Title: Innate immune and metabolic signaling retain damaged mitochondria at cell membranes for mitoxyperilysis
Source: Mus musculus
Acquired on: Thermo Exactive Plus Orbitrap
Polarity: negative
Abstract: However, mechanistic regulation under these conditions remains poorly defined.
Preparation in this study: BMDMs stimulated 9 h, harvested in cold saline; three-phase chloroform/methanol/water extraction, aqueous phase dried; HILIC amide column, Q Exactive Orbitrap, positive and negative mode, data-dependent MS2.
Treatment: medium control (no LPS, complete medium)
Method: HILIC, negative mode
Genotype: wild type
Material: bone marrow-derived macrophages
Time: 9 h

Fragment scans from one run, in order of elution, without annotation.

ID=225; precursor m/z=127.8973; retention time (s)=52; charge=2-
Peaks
1) 64.6754  22
2) 66.9690  23
3) 68.5604  22
4) 69.3163  21
5) 73.9049  22
6) 74.6110  21
7) 118.5872  28
8) 127.8974  999
9) 144.7939  25
//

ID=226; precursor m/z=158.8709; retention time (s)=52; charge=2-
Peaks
1) 65.0692  20
2) 115.9824  21
3) 123.9021  999
4) 126.4530  22
5) 131.1004  24
6) 140.3365  24
7) 146.3203  20
8) 147.2207  24
9) 158.8714  112
//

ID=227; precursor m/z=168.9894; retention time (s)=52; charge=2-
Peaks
1) 61.0649  82
2) 72.6835  86
3) 91.6324  104
4) 105.8127  91
5) 114.5389  92
6) 117.4154  85
7) 130.9508  96
8) 147.9181  97
9) 155.8076  102
10) 168.9895  999
//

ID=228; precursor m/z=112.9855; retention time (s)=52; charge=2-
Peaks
1) 51.2514  81
2) 63.2298  89
3) 68.9954  999
4) 69.2679  97
5) 91.6322  111
6) 92.1847  95
7) 93.8855  88
8) 118.4611  87
9) 123.7900  105
10) 125.7750  109
//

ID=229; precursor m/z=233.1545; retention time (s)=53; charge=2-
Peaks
1) 70.1682  39
2) 82.7647  46
3) 91.6332  39
4) 108.0217  43
5) 110.4148  42
6) 114.2003  42
7) 136.6885  45
8) 138.4632  38
9) 233.1549  999
10) 245.1033  53
//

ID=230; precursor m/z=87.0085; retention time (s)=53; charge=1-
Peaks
1) 54.3071  572
2) 56.1166  581
3) 57.3175  573
4) 62.6679  521
5) 64.6694  576
6) 70.2952  704
7) 74.9853  576
8) 76.2389  643
9) 83.3978  675
10) 87.0085  999
//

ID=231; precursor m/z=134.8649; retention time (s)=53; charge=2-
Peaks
1) 61.9378  34
2) 65.2395  27
3) 66.1931  28
4) 90.2399  27
5) 100.2975  29
6) 103.0968  29
7) 116.3424  36
8) 122.2103  31
9) 125.4853  31
10) 134.8656  999
//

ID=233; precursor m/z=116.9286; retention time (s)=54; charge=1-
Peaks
1) 99.9258  107
2) 116.9287  999
//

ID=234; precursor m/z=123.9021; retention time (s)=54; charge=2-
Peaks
1) 91.6332  7
2) 123.9022  999
//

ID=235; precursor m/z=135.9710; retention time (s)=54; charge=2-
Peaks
1) 66.5462  6
2) 79.9571  5
3) 80.9650  67
4) 101.9240  6
5) 103.5116  5
6) 104.4688  6
7) 105.9603  29
8) 109.9422  61
9) 135.9711  999
10) 153.9057  6
//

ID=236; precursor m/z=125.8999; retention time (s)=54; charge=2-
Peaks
1) 59.9252  6
2) 91.6325  10
3) 103.7749  6
4) 119.3650  6
5) 123.1419  6
6) 125.8999  999
7) 127.5935  6
8) 134.7169  6
9) 141.4930  6
10) 144.5237  6
//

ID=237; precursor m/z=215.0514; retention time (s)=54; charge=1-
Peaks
1) 64.9844  13
2) 70.8874  12
3) 106.1257  13
4) 106.8830  14
5) 122.9967  16
6) 127.8776  15
7) 144.0992  15
8) 161.9613  14
9) 191.9858  14
10) 215.0516  999
//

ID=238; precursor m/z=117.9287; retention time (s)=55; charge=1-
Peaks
1) 54.4618  12
2) 61.1095  14
3) 63.2525  13
4) 77.2761  13
5) 81.6239  13
6) 86.4395  14
7) 92.6471  18
8) 100.9260  116
9) 109.2530  16
10) 117.9288  999
//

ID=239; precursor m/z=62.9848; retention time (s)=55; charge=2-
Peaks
1) 62.9849  999
2) 76.4139  6
//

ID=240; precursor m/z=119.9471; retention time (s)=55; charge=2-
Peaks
1) 51.8490  59
2) 61.9879  999
3) 66.6622  78
4) 69.3052  62
5) 79.9572  160
6) 91.6319  74
7) 92.0050  68
8) 94.5895  71
9) 108.5766  75
10) 131.4380  72
//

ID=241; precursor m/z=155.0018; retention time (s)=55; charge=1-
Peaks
1) 55.0945  875
2) 62.8334  908
3) 72.3553  754
4) 73.2902  852
5) 76.0492  773
6) 76.7434  772
7) 82.1711  752
8) 120.3978  840
9) 121.2822  999
10) 138.3605  911
//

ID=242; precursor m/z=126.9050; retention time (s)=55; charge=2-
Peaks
1) 52.2477  51
2) 61.3783  55
3) 67.9032  48
4) 70.3771  48
5) 79.9450  58
6) 82.3618  53
7) 103.3215  56
8) 113.8578  69
9) 124.7350  60
10) 126.9053  999
//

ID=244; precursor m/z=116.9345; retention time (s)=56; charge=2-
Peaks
1) 99.9259  347
2) 116.9345  999
//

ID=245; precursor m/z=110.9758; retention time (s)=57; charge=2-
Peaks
1) 58.5520  11
2) 79.9571  110
3) 87.8654  13
4) 95.9522  15
5) 96.1640  11
6) 96.4151  11
7) 110.9758  999
8) 124.0275  10
9) 124.2614  10
10) 125.7367  11
//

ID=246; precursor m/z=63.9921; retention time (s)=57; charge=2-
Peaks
1) 63.9921  999
//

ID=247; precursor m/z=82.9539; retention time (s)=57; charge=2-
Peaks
1) 51.0509  7
2) 52.7220  8
3) 53.5848  8
4) 54.3130  9
5) 62.0293  8
6) 66.9587  18
7) 67.2556  8
8) 70.4519  9
9) 82.9540  999
10) 91.6334  13
//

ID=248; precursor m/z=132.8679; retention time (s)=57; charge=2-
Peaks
1) 60.1537  27
2) 73.4531  25
3) 79.8165  29
4) 83.9016  31
5) 91.6330  31
6) 123.7281  36
7) 130.4800  27
8) 132.8680  999
9) 139.2113  31
10) 139.8086  33
//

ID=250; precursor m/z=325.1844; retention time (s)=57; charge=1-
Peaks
1) 123.0945  37
2) 150.8979  41
3) 211.7621  37
4) 242.9502  41
5) 252.2764  41
6) 260.1460  41
7) 267.8391  44
8) 293.7368  41
9) 293.7907  42
10) 325.1845  999
//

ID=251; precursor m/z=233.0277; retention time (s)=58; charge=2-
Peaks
1) 62.7615  63
2) 81.6935  56
3) 90.8964  68
4) 91.6325  71
5) 99.4417  56
6) 121.3507  60
7) 141.0019  63
8) 149.6199  60
9) 188.7054  57
10) 233.0278  999
//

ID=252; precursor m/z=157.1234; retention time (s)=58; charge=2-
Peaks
1) 55.9035  76
2) 56.8872  88
3) 62.6051  82
4) 65.3298  79
5) 77.5072  76
6) 87.3840  83
7) 94.5338  82
8) 135.0166  93
9) 149.9850  89
10) 157.1234  999
//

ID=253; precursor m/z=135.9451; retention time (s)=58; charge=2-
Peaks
1) 68.2331  68
2) 79.9571  88
3) 80.9649  659
4) 84.7804  63
5) 96.3957  68
6) 105.9604  275
7) 109.9421  696
8) 135.9453  999
9) 140.4234  76
10) 151.1280  66
//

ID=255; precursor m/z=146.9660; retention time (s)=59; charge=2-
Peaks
1) 61.9879  999
2) 114.8670  20
3) 139.7968  21
4) 154.5809  21
5) 157.6274  20
//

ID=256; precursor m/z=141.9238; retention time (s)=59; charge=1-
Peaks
1) 55.9412  56
2) 97.9122  74
3) 99.9259  999
4) 100.9844  61
5) 109.9341  875
6) 141.9240  483
//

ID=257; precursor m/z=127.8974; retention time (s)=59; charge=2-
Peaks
1) 51.1381  23
2) 54.7692  23
3) 61.1144  25
4) 62.4284  24
5) 87.0798  24
6) 88.6238  23
7) 98.9917  25
8) 118.0903  24
9) 127.8975  999
10) 138.2086  26
//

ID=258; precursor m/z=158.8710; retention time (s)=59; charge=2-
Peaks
1) 79.7742  32
2) 91.6330  39
3) 97.0659  35
4) 114.6502  33
5) 122.7042  32
6) 123.9021  999
7) 154.3014  32
8) 158.8711  56
9) 173.1937  37
10) 179.8449  38
//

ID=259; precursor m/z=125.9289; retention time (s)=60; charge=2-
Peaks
1) 70.2344  29
2) 91.6331  30
3) 106.9434  36
4) 111.9668  34
5) 125.9290  999
//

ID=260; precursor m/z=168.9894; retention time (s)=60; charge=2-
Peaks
1) 73.8442  161
2) 86.1696  159
3) 91.6317  213
4) 98.5864  160
5) 134.8654  215
6) 141.8963  180
7) 144.3365  191
8) 156.5313  162
9) 168.9896  999
10) 175.4346  180
//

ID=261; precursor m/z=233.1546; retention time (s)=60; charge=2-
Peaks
1) 108.0218  45
2) 125.1722  43
3) 134.0128  40
4) 141.0016  60
5) 176.3446  41
6) 177.1809  42
7) 233.1549  999
8) 242.5163  46
9) 251.9193  43
10) 251.9743  45
//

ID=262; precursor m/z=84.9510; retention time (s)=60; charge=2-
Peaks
1) 70.0570  29
2) 73.1815  30
3) 73.7376  42
4) 77.4567  28
5) 77.5769  30
6) 80.3335  34
7) 84.9510  999
8) 90.0858  28
9) 102.4669  29
10) 104.3756  31
//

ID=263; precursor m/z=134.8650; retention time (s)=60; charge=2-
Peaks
1) 70.9865  26
2) 72.1758  25
3) 78.5554  26
4) 90.0518  26
5) 108.0716  27
6) 111.3478  27
7) 119.2643  27
8) 128.6546  26
9) 131.2365  24
10) 134.8655  999
//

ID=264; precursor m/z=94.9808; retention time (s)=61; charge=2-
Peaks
1) 72.1293  33
2) 75.8137  31
3) 75.9773  31
4) 76.9697  81
5) 79.9572  244
6) 81.5951  37
7) 94.9808  999
8) 105.7440  31
9) 109.5407  36
10) 110.3879  44
//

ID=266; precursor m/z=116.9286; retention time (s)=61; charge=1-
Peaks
1) 73.0292  8
2) 99.9258  115
3) 116.9286  999
//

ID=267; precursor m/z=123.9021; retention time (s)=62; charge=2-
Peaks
1) 123.9022  999
//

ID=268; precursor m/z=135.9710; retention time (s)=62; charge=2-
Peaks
1) 66.0228  7
2) 71.5483  7
3) 77.1234  7
4) 80.4492  7
5) 80.9650  50
6) 89.9651  7
7) 105.9606  10
8) 109.9421  79
9) 114.9853  7
10) 135.9711  999
//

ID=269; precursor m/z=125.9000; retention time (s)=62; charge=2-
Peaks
1) 55.0367  6
2) 55.8638  7
3) 62.1881  5
4) 83.9118  7
5) 91.6336  15
6) 125.8999  999
7) 138.0226  8
8) 144.3473  8
//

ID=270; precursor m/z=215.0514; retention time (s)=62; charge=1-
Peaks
1) 60.9186  14
2) 89.9791  17
3) 106.1195  20
4) 106.8667  17
5) 164.8303  19
6) 167.2104  20
7) 201.0927  21
8) 215.0516  999
//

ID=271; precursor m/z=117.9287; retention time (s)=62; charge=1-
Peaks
1) 62.4641  22
2) 73.4757  22
3) 91.6321  25
4) 93.8399  23
5) 100.9259  59
6) 105.3948  24
7) 105.7084  28
8) 105.7122  26
9) 110.5221  28
10) 117.9288  999
//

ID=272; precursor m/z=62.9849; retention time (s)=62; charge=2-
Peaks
1) 50.5303  6
2) 54.5740  6
3) 62.9849  999
4) 66.4388  8
5) 67.9013  6
6) 72.4312  6
7) 73.8340  8
//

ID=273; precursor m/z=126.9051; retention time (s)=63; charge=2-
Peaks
1) 59.8243  48
2) 82.8844  49
3) 92.2906  48
4) 92.2935  45
5) 104.6276  52
6) 112.5254  53
7) 122.5101  50
8) 126.9052  999
9) 129.0960  44
10) 142.1415  49
//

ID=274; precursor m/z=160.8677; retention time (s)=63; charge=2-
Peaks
1) 116.7694  70
2) 123.9023  671
3) 125.8998  999
4) 126.7393  71
5) 144.7383  81
6) 149.9013  64
7) 158.5148  78
8) 160.8688  97
9) 166.8806  69
10) 174.3038  68
//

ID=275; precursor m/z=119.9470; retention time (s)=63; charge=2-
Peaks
1) 61.9879  999
2) 72.5551  80
3) 79.9570  153
4) 95.0674  77
5) 95.4386  77
6) 96.0488  83
7) 103.6770  78
8) 123.2417  77
9) 136.6739  92
10) 137.3826  79
//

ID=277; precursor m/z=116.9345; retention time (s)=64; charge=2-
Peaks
1) 99.9258  393
2) 116.9345  999
//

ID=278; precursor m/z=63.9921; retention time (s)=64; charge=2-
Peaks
1) 63.9619  6
2) 63.9921  999
//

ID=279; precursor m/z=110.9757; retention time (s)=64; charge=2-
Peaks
1) 54.0061  9
2) 61.0378  9
3) 79.9571  101
4) 80.9649  14
5) 85.8246  12
6) 95.9522  13
7) 97.4343  12
8) 107.1134  10
9) 110.9758  999
10) 116.9396  12
//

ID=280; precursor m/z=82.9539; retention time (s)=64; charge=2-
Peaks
1) 66.9588  23
2) 70.3827  12
3) 74.8764  10
4) 75.6187  11
5) 82.9539  999
6) 91.6329  15
7) 92.8647  10
8) 96.6575  11
9) 100.4604  10
10) 104.4178  11
//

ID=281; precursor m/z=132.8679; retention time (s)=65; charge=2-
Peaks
1) 52.3590  25
2) 71.0924  25
3) 77.8276  25
4) 93.4039  25
5) 107.9447  26
6) 109.9301  24
7) 132.8680  999
8) 141.0964  29
9) 147.4491  32
10) 149.3113  26
//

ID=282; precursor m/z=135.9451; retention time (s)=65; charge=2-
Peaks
1) 70.2403  64
2) 72.9533  66
3) 80.9649  404
4) 81.2025  67
5) 99.0603  73
6) 105.9608  107
7) 109.9422  714
8) 124.2733  64
9) 135.9451  999
10) 154.2507  64
//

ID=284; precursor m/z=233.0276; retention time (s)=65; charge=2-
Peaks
1) 85.1862  122
2) 90.2703  118
3) 91.6327  505
4) 103.3816  129
5) 110.9884  123
6) 124.7265  121
7) 137.1394  127
8) 147.1251  127
9) 233.0277  999
10) 246.6271  121
//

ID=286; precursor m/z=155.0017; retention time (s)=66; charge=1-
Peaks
1) 59.0133  999
2) 59.0864  603
3) 76.9305  713
4) 127.9512  775
5) 136.1671  784
//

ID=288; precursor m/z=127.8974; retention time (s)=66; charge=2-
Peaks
1) 74.6697  25
2) 78.9026  23
3) 95.0754  24
4) 101.7087  26
5) 106.4018  24
6) 107.3279  30
7) 127.8975  999
8) 130.9676  24
9) 131.8443  27
10) 139.3351  24
//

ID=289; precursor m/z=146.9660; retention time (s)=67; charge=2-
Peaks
1) 53.0061  46
2) 53.9800  42
3) 61.9878  999
4) 89.2986  44
5) 102.6901  51
6) 118.7974  56
7) 125.3772  45
8) 125.6217  50
9) 157.8218  51
10) 161.9898  52
//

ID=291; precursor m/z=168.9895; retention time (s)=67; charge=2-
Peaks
1) 65.0158  735
2) 72.3794  644
3) 73.2668  656
4) 91.6337  791
5) 108.6558  642
6) 123.7454  722
7) 124.6781  698
8) 153.9741  648
9) 156.4526  683
10) 168.9890  999
//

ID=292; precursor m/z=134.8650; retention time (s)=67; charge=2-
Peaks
1) 60.8088  27
2) 73.3343  29
3) 79.7648  28
4) 82.7160  24
5) 85.7161  28
6) 107.6314  30
7) 123.3088  36
8) 128.7498  29
9) 134.8655  999
10) 147.5374  28
//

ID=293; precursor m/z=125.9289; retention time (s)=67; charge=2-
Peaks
1) 57.1085  58
2) 67.3282  53
3) 67.3776  57
4) 91.6322  76
5) 96.2712  62
6) 105.9181  58
7) 113.4105  53
8) 117.6922  56
9) 125.9290  999
10) 143.4329  71
//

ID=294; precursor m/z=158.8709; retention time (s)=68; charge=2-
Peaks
1) 74.6881  34
2) 85.8835  35
3) 86.3767  35
4) 99.5863  36
5) 104.2193  34
6) 114.9198  43
7) 123.9021  999
8) 150.2257  36
9) 158.8712  52
10) 165.2291  46
//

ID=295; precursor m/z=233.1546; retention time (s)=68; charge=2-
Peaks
1) 50.4611  83
2) 88.9723  85
3) 91.6336  110
4) 105.9985  109
5) 133.0213  90
6) 170.8311  98
7) 176.7829  86
8) 215.9988  91
9) 230.3299  95
10) 233.1548  999
//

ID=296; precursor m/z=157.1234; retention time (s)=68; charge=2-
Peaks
1) 64.3614  82
2) 67.6323  92
3) 83.4031  84
4) 109.1198  90
5) 109.4492  94
6) 110.1732  85
7) 119.5937  104
8) 121.0919  93
9) 157.1234  999
10) 160.9177  88
//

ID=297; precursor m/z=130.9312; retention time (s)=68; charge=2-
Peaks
1) 53.2427  96
2) 54.3837  84
3) 61.2795  105
4) 71.3950  105
5) 76.7551  96
6) 87.0449  117
7) 95.4512  111
8) 130.9314  999
9) 140.3089  102
10) 148.1877  112
//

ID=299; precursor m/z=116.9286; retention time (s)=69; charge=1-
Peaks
1) 73.0290  5
2) 99.9258  111
3) 116.9287  999
//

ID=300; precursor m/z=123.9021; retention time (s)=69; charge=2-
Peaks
1) 99.5447  6
2) 103.4784  5
3) 123.9022  999
//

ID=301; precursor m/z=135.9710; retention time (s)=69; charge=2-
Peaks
1) 80.9650  65
2) 101.0732  10
3) 101.8698  9
4) 105.9605  17
5) 106.9166  9
6) 108.9374  9
7) 109.9421  133
8) 135.9711  999
9) 151.1318  8
10) 153.0570  10
//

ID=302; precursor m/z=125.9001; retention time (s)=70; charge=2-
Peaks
1) 60.3736  6
2) 66.0869  6
3) 71.9473  7
4) 74.6913  7
5) 84.1290  6
6) 91.6323  15
7) 100.1197  6
8) 114.5535  6
9) 114.5582  7
10) 125.9000  999
//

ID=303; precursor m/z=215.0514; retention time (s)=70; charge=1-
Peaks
1) 56.0331  17
2) 82.8850  16
3) 95.8627  18
4) 95.8939  17
5) 104.0658  17
6) 104.1297  18
7) 193.8916  23
8) 215.0516  999
//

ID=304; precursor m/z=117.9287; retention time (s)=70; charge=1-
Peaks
1) 53.7649  32
2) 57.1690  30
3) 59.0860  30
4) 60.7820  34
5) 67.4612  31
6) 70.1057  34
7) 73.5022  31
8) 100.9258  93
9) 117.9288  999
//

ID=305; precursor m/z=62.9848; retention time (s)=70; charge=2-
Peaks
1) 52.2978  6
2) 53.9985  5
3) 62.9849  999
4) 65.5700  7
5) 78.9551  7
6) 79.0597  5
//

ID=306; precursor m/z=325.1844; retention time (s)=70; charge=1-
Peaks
1) 104.0833  73
2) 201.1231  84
3) 260.2595  89
4) 325.1845  999
//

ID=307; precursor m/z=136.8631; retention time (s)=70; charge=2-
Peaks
1) 61.1007  49
2) 63.0471  47
3) 79.9572  208
4) 87.8164  57
5) 94.0813  50
6) 94.3874  46
7) 110.9516  54
8) 132.1698  48
9) 136.8631  999
10) 158.3028  62
//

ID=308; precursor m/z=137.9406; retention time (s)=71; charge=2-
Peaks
1) 50.8889  117
2) 73.8488  124
3) 74.1520  111
4) 75.5826  108
5) 82.7585  113
6) 104.8346  117
7) 111.9376  277
8) 137.9408  999
9) 148.4742  136
10) 159.8426  141
//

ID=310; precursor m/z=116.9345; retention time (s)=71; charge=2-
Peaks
1) 73.0292  29
2) 99.9259  426
3) 116.9346  999
//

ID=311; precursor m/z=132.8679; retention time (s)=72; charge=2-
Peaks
1) 81.4907  22
2) 95.5005  20
3) 96.2001  24
4) 98.2106  21
5) 115.1693  23
6) 115.3625  22
7) 119.7959  21
8) 128.3810  21
9) 132.8680  999
10) 140.8160  29
//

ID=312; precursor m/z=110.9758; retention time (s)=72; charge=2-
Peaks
1) 52.4490  11
2) 61.8884  13
3) 63.7702  12
4) 65.2343  11
5) 73.0031  12
6) 79.9571  62
7) 85.7260  12
8) 97.6685  17
9) 104.4393  14
10) 110.9758  999
//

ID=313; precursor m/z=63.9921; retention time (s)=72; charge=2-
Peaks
1) 63.9921  999
//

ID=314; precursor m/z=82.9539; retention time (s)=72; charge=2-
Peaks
1) 54.4235  9
2) 65.2205  9
3) 66.9588  23
4) 72.3115  9
5) 72.5075  9
6) 82.9539  999
7) 90.8391  15
8) 91.6319  11
//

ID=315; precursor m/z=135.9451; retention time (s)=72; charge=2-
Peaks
1) 74.9266  56
2) 75.0896  58
3) 80.9649  317
4) 87.8577  56
5) 91.6341  55
6) 93.6127  57
7) 94.6755  60
8) 104.0260  58
9) 109.9422  756
10) 135.9452  999
//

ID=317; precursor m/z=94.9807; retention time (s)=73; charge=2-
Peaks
1) 76.9698  59
2) 77.7442  45
3) 79.9571  322
4) 83.0723  56
5) 91.6327  195
6) 94.9808  999
7) 103.2550  46
8) 104.2383  49
9) 105.6194  46
10) 112.1768  54
//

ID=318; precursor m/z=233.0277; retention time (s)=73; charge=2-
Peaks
1) 80.8286  84
2) 82.1414  74
3) 115.0248  85
4) 125.4282  75
5) 139.5919  78
6) 142.8288  74
7) 161.3828  95
8) 183.3276  77
9) 201.6675  82
10) 233.0277  999
//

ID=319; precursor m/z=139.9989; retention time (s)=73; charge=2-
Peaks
1) 68.9978  669
2) 77.8281  159
3) 85.4015  159
4) 91.6339  165
5) 94.5780  178
6) 95.3812  188
7) 96.6714  179
8) 131.1155  164
9) 139.9991  999
10) 143.4585  181
//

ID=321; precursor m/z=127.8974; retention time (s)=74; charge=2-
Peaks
1) 52.2154  6
2) 54.7384  6
3) 56.8820  6
4) 60.9845  6
5) 70.6065  6
6) 75.2110  6
7) 88.4149  7
8) 112.7279  6
9) 117.9906  6
10) 127.8975  999
//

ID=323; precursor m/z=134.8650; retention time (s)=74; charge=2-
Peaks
1) 74.0573  11
2) 79.2793  11
3) 92.0255  16
4) 105.2226  10
5) 115.4911  11
6) 130.9369  13
7) 134.8655  999
8) 137.7055  11
9) 150.3236  10
10) 151.8579  12
//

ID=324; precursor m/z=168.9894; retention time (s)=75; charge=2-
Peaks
1) 79.5452  65
2) 90.4501  64
3) 91.6326  83
4) 99.3491  72
5) 100.4642  70
6) 106.6931  71
7) 134.8654  163
8) 163.7062  66
9) 168.9896  999
10) 171.5373  77
//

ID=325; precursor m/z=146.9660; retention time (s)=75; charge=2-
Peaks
1) 61.9879  999
//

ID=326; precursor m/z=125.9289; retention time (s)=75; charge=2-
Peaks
1) 125.9000  999
2) 125.9290  208
//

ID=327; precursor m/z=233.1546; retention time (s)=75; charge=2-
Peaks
1) 108.0218  86
2) 141.0017  128
3) 155.9890  70
4) 169.0661  20
5) 190.8831  19
6) 196.4588  23
7) 214.9215  21
8) 224.7477  20
9) 233.1549  999
10) 253.4764  20
//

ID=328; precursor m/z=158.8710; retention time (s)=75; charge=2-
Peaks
1) 123.9022  999
2) 158.8710  69
//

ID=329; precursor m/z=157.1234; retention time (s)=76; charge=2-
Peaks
1) 74.0512  48
2) 76.2131  40
3) 76.7855  57
4) 85.2702  43
5) 123.7552  48
6) 129.5037  47
7) 157.1234  999
8) 159.9546  44
9) 163.3651  45
10) 166.0880  46
//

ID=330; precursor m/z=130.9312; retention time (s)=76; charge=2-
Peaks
1) 82.6515  92
2) 86.0911  104
3) 87.0450  151
4) 87.8370  101
5) 88.2079  93
6) 116.5788  96
7) 123.4463  112
8) 130.9312  999
9) 138.3026  98
10) 142.9538  106
//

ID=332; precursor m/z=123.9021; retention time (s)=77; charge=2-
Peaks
1) 123.9022  999
//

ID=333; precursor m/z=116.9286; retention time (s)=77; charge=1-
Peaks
1) 99.9258  133
2) 116.9287  999
//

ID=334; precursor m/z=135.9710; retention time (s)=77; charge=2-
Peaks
1) 76.0471  9
2) 77.0491  8
3) 80.9649  66
4) 81.2283  8
5) 87.1570  10
6) 97.7657  9
7) 105.9608  11
8) 109.9421  75
9) 122.6574  9
10) 135.9711  999
//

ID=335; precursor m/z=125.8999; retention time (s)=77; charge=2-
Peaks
1) 73.3412  11
2) 85.1626  12
3) 88.6917  13
4) 91.6335  24
5) 100.5519  11
6) 113.0811  13
7) 122.9864  14
8) 125.9000  999
9) 127.5573  12
10) 132.7325  12
//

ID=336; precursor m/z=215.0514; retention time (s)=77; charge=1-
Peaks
1) 50.0252  35
2) 67.9669  32
3) 73.0401  32
4) 87.9815  37
5) 138.8591  42
6) 143.8631  36
7) 215.0515  999
//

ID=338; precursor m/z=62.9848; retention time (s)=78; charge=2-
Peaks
1) 51.8553  8
2) 52.3689  8
3) 54.7745  7
4) 54.9120  8
5) 56.2527  8
6) 57.1175  7
7) 62.9849  999
8) 76.5252  8
//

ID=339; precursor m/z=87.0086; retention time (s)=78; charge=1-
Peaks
1) 50.7629  732
2) 59.3007  820
3) 62.0020  870
4) 64.5939  915
5) 70.1079  750
6) 75.0972  898
7) 75.2398  840
8) 76.7670  999
9) 81.7142  778
10) 82.3011  926
//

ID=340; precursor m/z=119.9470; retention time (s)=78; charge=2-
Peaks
1) 61.9879  999
2) 62.9615  87
3) 85.5258  86
4) 89.3870  88
5) 109.5696  92
6) 117.0336  105
7) 125.9683  87
8) 131.5977  100
9) 134.5436  108
10) 137.0304  89
//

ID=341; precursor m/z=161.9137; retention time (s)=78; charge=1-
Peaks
1) 70.9102  999
2) 73.0667  680
3) 111.0543  939
4) 112.0392  723
5) 115.9209  966
//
